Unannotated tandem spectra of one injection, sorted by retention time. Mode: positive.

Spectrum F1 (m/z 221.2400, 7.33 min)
91.051 / 41
97.090 / 33
108.053 / 23
113.964 / 31
119.084 / 27
121.101 / 35
123.111 / 36
123.132 / 28
133.098 / 15
136.987 / 29
137.103 / 50
161.969 / 31
164.157 / 42
168.829 / 16
168.974 / 10
169.046 / 8
171.026 / 30
177.166 / 31
203.180 / 100
204.181 / 37
219.214 / 42

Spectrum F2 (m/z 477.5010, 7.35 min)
119.086 / 82
143.111 / 53
148.126 / 86
161.125 / 68
164.154 / 74
169.119 / 56
173.856 / 63
183.136 / 89
186.021 / 77
197.152 / 70
203.176 / 100
221.191 / 61
222.200 / 82
239.194 / 79
239.220 / 70
239.282 / 12
240.200 / 61
251.022 / 49
255.121 / 88
271.983 / 68
309.099 / 61
323.962 / 91
341.935 / 58
343.212 / 65
360.238 / 65
406.236 / 32
457.169 / 74
475.388 / 23

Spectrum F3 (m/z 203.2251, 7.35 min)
88.980 / 46
107.085 / 77
119.088 / 64
120.085 / 56
141.894 / 7
143.077 / 54
148.015 / 45
161.125 / 51
184.967 / 58
186.948 / 51
201.085 / 100

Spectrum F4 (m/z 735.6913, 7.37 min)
129.988 / 100
226.955 / 61
249.034 / 82
258.850 / 66
288.924 / 62
327.222 / 73
327.874 / 59
331.765 / 36
332.215 / 50
371.153 / 37
373.249 / 59
405.182 / 59
418.868 / 55
441.330 / 75
510.924 / 57
530.862 / 57
601.905 / 66
605.278 / 34
605.954 / 68
636.012 / 37
643.778 / 36
645.895 / 43
652.155 / 57
655.049 / 36
670.822 / 91
678.247 / 32
694.342 / 52
695.119 / 46
700.132 / 52
704.603 / 27
719.789 / 68
731.607 / 46
733.664 / 71

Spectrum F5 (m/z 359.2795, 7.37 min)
226.952 / 81
227.111 / 65
241.995 / 58
268.275 / 92
269.874 / 87
311.834 / 58
317.183 / 60
340.351 / 100

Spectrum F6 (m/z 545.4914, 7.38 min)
135.003 / 76
145.909 / 100
157.102 / 88
212.007 / 36
224.910 / 41
270.970 / 29
274.885 / 56
305.093 / 64
338.957 / 51
343.238 / 68
361.281 / 54
414.794 / 81
423.929 / 44
475.866 / 58
483.789 / 20
488.870 / 44
503.213 / 29
508.000 / 10
529.337 / 39
543.270 / 61

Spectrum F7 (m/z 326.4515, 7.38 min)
101.057 / 75
229.022 / 69
229.098 / 17
259.003 / 81
261.896 / 87
269.194 / 75
282.307 / 60
285.135 / 81
285.278 / 63
286.168 / 73
286.282 / 65
319.167 / 100

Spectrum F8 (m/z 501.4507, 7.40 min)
226.952 / 100
246.113 / 40
248.883 / 48
254.134 / 42
257.188 / 28
319.234 / 58
321.863 / 51
354.959 / 31
364.009 / 44
364.100 / 10
388.869 / 60
410.316 / 7
426.982 / 76
437.314 / 38
441.739 / 16
464.403 / 42
474.265 / 35
499.200 / 38

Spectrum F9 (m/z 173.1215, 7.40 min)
125.132 / 82
156.101 / 89
158.003 / 100

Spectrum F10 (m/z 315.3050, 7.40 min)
190.996 / 12
243.045 / 15
260.067 / 7
264.867 / 14
293.082 / 21
296.707 / 14
309.666 / 4
312.361 / 29
313.203 / 52
313.365 / 100

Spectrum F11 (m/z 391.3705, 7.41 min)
158.083 / 62
220.929 / 94
223.063 / 60
297.087 / 100
343.998 / 72
346.260 / 64
347.179 / 43
355.173 / 75
389.109 / 49

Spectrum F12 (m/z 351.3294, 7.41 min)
157.097 / 27
175.958 / 44
177.092 / 25
197.977 / 37
207.099 / 29
257.242 / 27
263.867 / 21
270.319 / 38
279.030 / 29
284.816 / 37
287.846 / 32
293.191 / 34
295.279 / 45
311.205 / 40
313.160 / 23
349.185 / 100
349.303 / 26
349.329 / 38

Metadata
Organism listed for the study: Homo sapiens
Acquired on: maXis
Data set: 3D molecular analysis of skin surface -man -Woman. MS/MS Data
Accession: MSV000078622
